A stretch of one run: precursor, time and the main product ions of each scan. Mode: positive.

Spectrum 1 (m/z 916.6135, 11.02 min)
86.093:15 87.039:10 101.056:15 111.052:9 184.071:11 248.171:13 284.192:11 287.186:11 342.163:11 351.112:10 365.306:14 372.188:12 376.168:11 377.194:16 378.197:11 379.197:11 397.200:11 400.173:10 407.167:13 439.216:11 475.323:11 515.366:10 599.454:11 619.317:11 626.098:12 680.429:10 755.591:11 780.540:12 851.800:14 856.584:29 857.625:10 879.637:10 912.751:10 913.583:10 914.604:52 916.614:100

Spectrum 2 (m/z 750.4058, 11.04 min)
96.094:8 97.026:10 145.097:6 147.079:8 151.081:8 155.177:7 160.136:7 164.007:6 184.074:20 198.022:11 251.230:6 252.091:7 253.071:6 290.282:7 307.261:6 336.144:6 361.289:7 361.316:5 362.336:6 392.300:6 443.282:6 451.341:6 489.049:5 507.364:7 563.507:6 616.495:6 631.420:8 709.382:100 709.498:8 710.386:65 710.471:11 711.378:67 712.382:25 714.368:7 747.528:12 748.527:22

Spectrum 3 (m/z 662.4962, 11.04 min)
101.069:16 134.093:14 139.111:10 145.061:13 153.057:13 156.072:11 188.989:10 193.121:12 207.026:10 213.079:13 233.170:11 236.102:11 282.275:12 338.170:12 346.175:12 347.215:12 361.236:12 387.392:11 420.308:31 421.282:15 432.298:11 438.278:11 448.297:13 453.011:11 462.482:14 522.488:12 548.438:11 550.369:26 604.462:11 633.615:15 646.529:12 659.447:16 659.636:12 660.650:14 660.744:18 662.497:100

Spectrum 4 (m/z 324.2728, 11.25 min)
82.979:4 98.006:10 99.009:16 99.036:13 100.014:8 101.008:11 106.122:12 112.020:17 113.025:8 128.051:8 138.046:10 162.089:6 186.220:11 191.107:9 195.101:8 196.110:7 198.131:5 209.033:4 216.122:5 253.121:5 263.801:6 282.328:6 324.274:100

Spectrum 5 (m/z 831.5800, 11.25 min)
86.095:18 87.102:23 121.880:22 124.089:19 146.981:18 148.083:21 184.075:45 185.080:20 189.087:19 201.136:18 247.861:18 272.115:20 279.230:20 281.047:18 289.152:23 295.120:60 302.199:18 308.084:20 332.147:18 334.166:37 337.134:29 350.161:32 362.098:18 547.350:18 570.327:19 623.498:18 645.595:23 710.521:18 768.543:22 769.547:36 770.567:45 785.964:21 814.478:18 828.556:59 829.568:36 831.577:100

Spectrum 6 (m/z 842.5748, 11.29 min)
47.006:5 108.078:4 116.067:4 184.070:4 190.023:4 216.917:4 217.087:5 223.171:4 250.116:4 289.112:8 291.123:4 300.164:4 309.142:4 317.098:4 318.177:4 319.187:4 329.154:5 337.129:5 346.162:12 347.174:7 348.176:4 359.086:4 364.173:11 364.227:3 364.257:5 365.181:4 366.175:6 504.328:4 635.613:4 781.497:5 781.570:5 782.564:6 783.564:7 796.997:4 835.465:4 842.574:100

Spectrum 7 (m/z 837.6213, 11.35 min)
76.964:5 113.109:8 119.081:5 132.108:7 145.082:5 146.975:5 188.838:6 201.117:5 250.975:5 295.120:10 296.128:7 297.143:5 318.171:14 319.176:6 328.159:14 329.155:10 346.167:99 347.172:21 348.174:10 364.176:100 365.178:19 391.255:5 424.192:7 438.286:5 439.148:7 476.301:16 576.491:5 641.505:5 650.437:5 724.525:6 730.448:5 762.618:5 775.543:7 780.557:13 782.556:7 834.536:6

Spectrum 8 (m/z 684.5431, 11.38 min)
122.952:15 147.065:19 149.043:15 150.054:19 171.106:17 171.141:16 189.060:18 206.106:21 207.036:21 207.068:16 221.083:18 222.095:17 225.048:24 225.077:100 225.121:15 226.081:23 239.098:16 243.087:38 254.239:18 264.121:18 266.998:17 288.008:17 306.997:15 319.219:18 341.020:38 342.021:18 355.225:15 358.066:15 359.032:25 381.137:15 429.095:22 430.091:16 443.258:15 474.998:25 682.626:15 684.537:18

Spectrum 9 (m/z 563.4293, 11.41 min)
123.077:11 127.070:11 162.047:10 169.046:11 187.070:10 208.043:13 235.135:14 242.279:9 252.265:9 264.266:31 281.297:11 282.283:46 282.345:13 283.288:10 299.303:9 302.302:10 308.699:9 310.308:13 310.346:15 311.310:9 327.336:9 359.000:9 375.204:10 427.308:10 450.295:9 451.305:18 452.310:13 469.322:9 475.413:11 513.477:13 516.314:9 517.534:8 560.524:11 561.407:14 561.526:10 563.433:100

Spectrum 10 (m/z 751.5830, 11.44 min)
184.070:4 252.092:5 256.133:7 274.150:7 302.139:8 320.150:100 321.153:13 322.155:4 338.162:11 688.510:6 709.378:25 710.384:9 711.383:13 712.387:4 747.506:8 748.514:6 749.529:5

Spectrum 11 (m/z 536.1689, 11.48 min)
53.969:14 107.979:15 147.065:23 148.069:25 149.045:22 167.055:23 195.096:17 223.067:28 239.094:18 262.252:19 281.052:72 281.293:18 282.052:34 282.281:20 283.047:34 283.281:30 299.061:100 299.307:20 300.064:16 301.060:36 341.020:35 344.977:28 359.032:20 363.249:17 415.036:57 415.106:18 416.040:25 417.035:17 418.039:17 433.038:14 433.067:20 476.419:15 503.107:53 504.114:15 505.104:30 536.170:30

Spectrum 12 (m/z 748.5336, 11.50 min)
104.919:4 123.080:4 155.088:4 184.072:10 206.118:4 233.082:8 245.193:5 251.091:14 256.136:11 257.134:7 274.145:19 292.155:7 302.139:18 313.271:6 320.151:100 321.154:15 321.219:4 396.268:4 450.284:12 451.281:5 576.393:4 603.534:5 656.328:4 666.531:6 667.530:6 687.492:9 688.514:12 689.526:10 709.383:44 710.388:12 711.380:7 744.539:6 746.548:5 748.533:41

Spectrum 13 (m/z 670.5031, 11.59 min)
111.918:4 118.083:5 166.125:4 193.116:9 205.145:4 219.125:4 239.090:5 239.126:4 256.224:4 265.904:5 307.192:4 311.296:5 318.956:6 321.264:4 334.119:5 345.206:5 388.218:5 390.241:4 406.311:6 414.308:4 428.228:5 443.148:4 446.246:9 486.411:5 512.396:5 552.047:4 552.500:4 558.373:15 559.370:8 572.527:4 630.375:5 665.617:6 667.588:7 668.597:5 668.698:4 670.504:100

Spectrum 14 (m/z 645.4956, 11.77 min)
201.113:6 208.002:7 233.021:8 248.127:5 252.268:5 262.252:8 276.116:8 324.274:7 337.227:7 352.389:5 396.981:8 445.083:7 474.316:7 497.377:6 503.373:8 522.915:7 530.371:6 535.329:6 575.426:14 576.440:7 576.506:9 577.494:12 587.539:6 588.537:7 601.595:6 606.256:8 608.249:6 608.422:100 608.532:7 609.401:6 609.431:8 612.571:6 642.945:7 643.442:8 643.625:6 643.696:6

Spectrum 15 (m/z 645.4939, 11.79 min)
105.063:7 113.135:10 172.029:9 177.087:18 177.111:9 193.126:9 199.224:12 240.820:7 262.248:16 264.263:8 267.137:8 279.177:7 282.276:8 300.125:7 322.284:10 389.295:7 419.214:11 474.310:7 475.460:9 483.211:10 500.986:8 555.078:9 567.591:9 575.434:25 576.441:16 576.495:29 577.509:15 578.511:12 579.616:10 586.914:10 608.421:100 608.503:9 609.423:10 609.525:7 643.510:12 643.613:8

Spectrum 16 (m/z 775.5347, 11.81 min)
88.045:12 95.082:12 110.102:14 124.082:12 132.097:12 142.123:13 158.965:12 175.111:11 184.070:20 204.141:15 208.117:15 210.138:12 240.095:13 253.184:10 267.078:12 279.124:12 307.087:11 311.256:12 313.252:12 337.268:15 390.260:11 451.379:10 465.410:12 478.352:14 517.343:18 633.499:11 663.414:16 702.589:11 709.546:11 760.750:13 771.597:33 772.610:25 772.665:11 773.535:11 773.610:19 775.534:100

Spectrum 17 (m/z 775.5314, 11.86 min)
137.041:18 184.073:60 185.089:15 189.106:13 193.082:13 195.001:13 207.100:13 221.085:13 223.944:14 226.896:14 231.131:16 239.083:13 243.154:15 263.099:14 265.065:16 267.089:22 326.099:13 381.168:15 386.270:14 409.253:17 517.343:16 522.324:13 534.336:14 597.478:13 601.517:16 637.559:13 663.404:25 712.535:15 721.484:19 751.131:13 757.552:19 771.610:48 772.566:13 772.611:44 773.600:37 775.534:100

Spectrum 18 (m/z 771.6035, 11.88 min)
109.097:16 117.061:13 127.047:14 166.087:15 184.072:49 185.084:17 195.100:20 214.113:26 216.921:13 237.080:13 261.075:15 262.082:16 263.091:13 265.071:13 267.083:20 279.086:16 284.081:14 285.092:24 307.082:66 363.150:21 381.152:21 382.153:13 391.286:15 397.214:15 427.015:15 437.215:38 551.285:15 599.512:22 625.544:13 627.474:16 627.529:41 628.541:19 629.554:17 767.883:13 769.591:58 771.604:100

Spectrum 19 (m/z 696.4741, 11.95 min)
135.075:14 142.859:17 144.076:15 149.101:14 189.073:14 227.126:13 259.172:15 270.238:16 297.085:12 305.094:12 363.180:14 363.218:16 370.364:12 400.147:16 441.308:16 455.198:33 456.199:16 511.263:42 511.477:13 512.283:16 547.409:13 554.464:12 567.325:98 568.322:48 570.459:13 576.552:13 577.345:14 578.516:14 623.382:100 624.389:24 625.381:15 645.368:39 645.444:17 693.532:43 694.532:32 694.627:32

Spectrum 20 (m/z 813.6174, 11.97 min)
86.093:14 99.113:13 124.999:12 134.067:14 149.096:12 159.104:12 161.058:17 175.128:12 180.917:13 184.073:100 185.083:16 227.162:14 247.129:19 346.259:14 420.252:13 489.251:13 508.282:12 510.346:12 511.406:19 517.384:13 524.357:14 549.705:13 558.389:12 567.327:19 624.390:24 626.574:13 627.528:20 643.364:14 667.526:16 750.560:12 754.459:15 806.548:13 809.492:12 810.587:17 811.602:37 813.615:39

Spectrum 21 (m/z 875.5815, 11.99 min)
117.089:9 166.092:9 229.102:7 267.091:9 280.697:7 297.109:7 310.850:8 323.114:14 324.114:14 325.116:7 325.125:7 334.160:7 362.166:11 373.262:9 375.165:9 379.175:13 407.289:7 417.246:7 533.339:7 536.314:8 719.557:8 731.563:8 763.476:7 804.534:7 805.527:7 806.560:11 808.583:10 809.600:12 812.593:8 816.579:10 817.551:10 870.440:7 871.598:9 872.622:27 873.627:28 875.580:100

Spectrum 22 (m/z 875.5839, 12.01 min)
93.067:8 110.063:8 124.080:7 184.075:7 259.090:10 260.165:7 263.252:7 277.214:7 287.121:10 302.171:6 322.855:7 323.111:31 323.155:7 324.120:12 351.103:7 379.168:7 398.192:7 455.247:8 501.315:7 510.317:8 519.430:7 530.241:7 703.433:8 704.460:11 724.161:7 749.484:7 781.568:7 809.579:27 812.603:11 835.660:10 871.618:15 871.807:9 872.619:57 873.619:28 873.696:7 875.583:100

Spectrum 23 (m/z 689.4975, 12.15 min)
125.068:7 137.058:7 147.016:7 162.996:6 178.056:7 195.073:8 201.063:7 211.061:9 213.125:6 231.988:9 239.053:7 240.096:9 242.074:7 256.956:6 269.145:7 276.943:7 293.172:6 307.202:6 315.141:9 340.290:6 370.211:7 466.272:6 467.248:6 527.316:7 549.499:8 575.375:6 577.368:24 578.374:13 579.389:14 603.426:8 618.460:6 666.859:6 670.158:7 678.754:7 686.438:6 689.496:100

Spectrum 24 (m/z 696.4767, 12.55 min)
79.050:4 120.960:6 158.018:5 172.099:6 197.075:5 309.125:5 309.279:4 311.310:6 331.184:5 557.807:4 560.504:100 561.423:4 561.508:47 562.509:16 589.498:4 693.518:5 693.608:5 694.633:6

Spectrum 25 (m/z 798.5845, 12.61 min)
111.076:14 120.967:12 124.085:12 132.107:17 181.042:14 184.072:11 227.120:11 237.111:14 263.126:14 293.107:16 333.078:12 335.109:12 348.142:11 350.143:15 353.173:15 392.979:15 405.209:13 448.389:11 484.374:12 493.247:11 560.499:70 561.505:32 562.487:12 583.451:11 602.588:10 655.567:11 675.635:11 735.491:12 736.591:13 737.519:11 795.370:11 795.564:13 795.614:20 796.596:12 796.611:21 798.595:100

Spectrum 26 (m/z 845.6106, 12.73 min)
89.057:13 113.135:14 146.982:14 149.130:17 165.102:13 166.120:13 210.003:12 235.101:13 242.053:18 279.090:16 297.031:12 297.103:12 348.984:13 427.259:12 525.132:16 527.334:11 547.400:11 558.465:13 560.503:18 560.990:14 561.348:11 576.501:11 597.488:25 662.615:12 706.173:12 734.484:13 779.596:12 780.547:16 781.560:29 782.218:19 785.596:11 809.582:22 842.582:12 842.646:31 843.634:13 845.611:100

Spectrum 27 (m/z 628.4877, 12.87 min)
118.083:9 133.084:12 141.128:10 158.964:12 184.887:16 213.116:11 224.906:14 236.885:8 262.173:12 269.060:9 272.036:8 277.810:12 293.019:13 293.179:19 312.303:9 363.272:10 365.206:16 371.222:11 387.341:11 419.169:11 422.051:15 486.994:11 527.375:9 558.483:10 560.503:100 560.568:13 561.501:18 561.597:9 561.842:9 562.510:16 571.367:12 585.533:12 586.245:9 625.460:9 626.679:12 628.496:12

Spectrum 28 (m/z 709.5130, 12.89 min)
99.075:10 107.969:12 135.073:12 146.030:10 162.054:12 166.843:10 190.890:14 291.191:11 305.153:12 351.160:11 369.153:10 375.354:13 397.132:10 403.323:10 440.204:12 495.265:69 496.268:34 496.356:16 497.280:20 551.258:11 551.333:57 551.390:10 552.334:30 607.392:100 608.396:73 609.403:22 610.408:19 621.157:11 644.610:14 663.453:76 664.454:45 665.464:23 705.520:42 706.519:18 706.637:10 707.615:11

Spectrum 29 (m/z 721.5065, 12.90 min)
90.971:6 113.061:6 121.100:7 147.055:9 162.059:7 164.005:6 203.126:7 204.133:8 213.157:6 266.260:8 267.263:6 303.987:8 337.227:7 361.275:12 362.277:6 418.978:6 438.403:6 477.356:7 479.430:6 495.267:12 541.371:7 542.485:10 551.323:8 567.283:7 577.527:8 592.506:6 603.548:7 607.388:21 608.399:9 619.533:7 627.624:6 663.449:9 670.611:6 685.299:6 685.437:100 719.563:9

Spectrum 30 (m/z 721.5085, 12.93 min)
87.040:5 105.068:5 123.117:5 146.983:7 169.191:5 175.096:6 184.072:11 234.158:5 245.249:6 267.271:7 309.304:5 353.160:6 361.288:6 396.356:5 439.207:10 482.535:5 495.267:17 517.516:5 521.181:5 551.330:18 576.499:12 577.514:14 605.559:8 607.386:9 608.413:19 623.484:5 627.530:5 663.452:30 664.462:9 666.479:12 682.323:5 685.437:100 686.432:9 706.607:6 719.550:5 719.772:6

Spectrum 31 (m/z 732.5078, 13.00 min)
86.091:10 87.040:11 97.100:11 121.098:8 124.999:10 125.130:10 184.073:100 185.077:8 223.065:10 225.085:11 253.118:9 262.930:10 263.238:10 405.238:8 490.505:8 495.333:9 496.270:11 551.319:15 560.566:9 577.527:9 601.484:9 607.387:9 617.510:14 618.515:10 661.025:9 663.443:13 667.536:10 686.443:14 686.534:10 687.439:47 688.446:66 689.451:18 689.549:10 693.128:9 730.379:10 730.656:12

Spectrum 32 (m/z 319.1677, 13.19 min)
55.059:7 77.102:7 99.107:7 105.029:10 106.058:10 107.064:8 116.055:7 153.045:9 155.851:10 160.081:7 174.121:9 175.103:11 188.112:8 194.804:9 195.082:8 197.111:9 198.095:7 199.095:7 213.112:42 213.137:8 214.108:13 220.150:7 236.106:15 237.113:30 238.106:13 238.144:8 261.103:9 261.154:8 262.111:8 262.147:9 263.117:7 264.117:8 277.140:8 278.146:28 289.125:10 319.167:100

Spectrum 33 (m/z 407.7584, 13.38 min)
61.891:31 93.067:47 104.108:33 119.085:30 124.999:37 163.014:36 166.065:39 166.974:71 177.871:40 178.981:37 179.045:36 184.072:52 184.987:33 191.016:31 191.184:40 219.929:31 222.970:31 227.103:32 233.100:46 264.271:39 290.164:31 298.904:38 312.038:58 318.791:31 319.794:34 322.791:39 329.177:56 331.160:38 332.162:41 335.167:100 337.177:75 337.253:33 338.181:35 353.189:41 356.193:47 361.837:33

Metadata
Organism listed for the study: Homo sapiens
Mass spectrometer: maXis
Study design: Cultured microbial communities from cystic fibrosis sputum were grown in tubes and sectioned along an oxygen gradient. Tubes were treated with antibiotics (tobramycin) or left untreated, and sections were profiled by LC-MS.
Preparation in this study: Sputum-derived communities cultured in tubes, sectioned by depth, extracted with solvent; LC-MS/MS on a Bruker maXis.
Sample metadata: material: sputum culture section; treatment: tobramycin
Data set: 3D WinCF Tubes
